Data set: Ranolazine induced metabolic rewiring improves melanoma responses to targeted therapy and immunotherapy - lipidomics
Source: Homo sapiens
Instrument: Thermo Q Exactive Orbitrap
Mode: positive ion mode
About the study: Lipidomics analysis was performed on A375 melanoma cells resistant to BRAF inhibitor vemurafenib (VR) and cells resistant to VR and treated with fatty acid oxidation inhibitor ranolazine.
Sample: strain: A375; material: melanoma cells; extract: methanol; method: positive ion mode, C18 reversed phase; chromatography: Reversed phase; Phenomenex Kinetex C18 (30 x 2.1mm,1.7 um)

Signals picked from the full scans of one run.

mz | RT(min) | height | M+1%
340.1967 | 4.54 | 3.5e4 | -
321.1699 | 4.54 | 3.2e4 | -
419.2434 | 4.57 | 9.8e4 | -
780.5693 | 4.57 | 7.4e4 | -
794.5851 | 4.57 | 4.4e4 | -
318.1552 | 4.57 | 4.3e4 | -
402.2120 | 4.57 | 4.0e4 | -
462.2342 | 4.57 | 3.9e4 | -
259.1180 | 4.57 | 3.5e4 | -
500.3584 | 4.57 | 3.5e4 | -
321.2792 | 4.57 | 3.5e4 | -
550.3227 | 4.57 | 3.4e4 | -
348.1657 | 4.57 | 3.4e4 | -
203.1069 | 4.57 | 3.2e4 | -
153.0548 | 4.59 | 6.9e4 | -
353.1963 | 4.59 | 5.3e4 | -
317.1600 | 4.59 | 4.0e4 | -
411.2381 | 4.59 | 3.7e4 | -
444.3325 | 4.59 | 3.4e4 | -
558.3645 | 4.59 | 3.2e4 | -
458.3481 | 4.59 | 3.1e4 | -
210.1491 | 4.59 | 3.1e4 | -
485.2733 | 4.61 | 9.4e4 | -
299.1494 | 4.61 | 8.2e4 | -
167.0705 | 4.61 | 7.8e4 | -
295.1545 | 4.61 | 6.5e4 | -
290.0819 | 4.61 | 6.2e4 | -
313.1800 | 4.61 | 5.3e4 | -
154.0865 | 4.61 | 5.0e4 | -
432.2231 | 4.61 | 4.5e4 | -
153.1276 | 4.61 | 4.3e4 | -
337.1647 | 4.61 | 4.0e4 | -
303.1805 | 4.61 | 3.4e4 | -
358.2589 | 4.61 | 3.3e4 | -
290.1601 | 4.63 | 2.5e5 | -
185.0811 | 4.63 | 9.1e4 | -
360.2009 | 4.63 | 5.2e4 | -
369.1914 | 4.63 | 5.0e4 | -
379.2132 | 4.63 | 4.0e4 | -
418.2227 | 4.63 | 3.8e4 | -
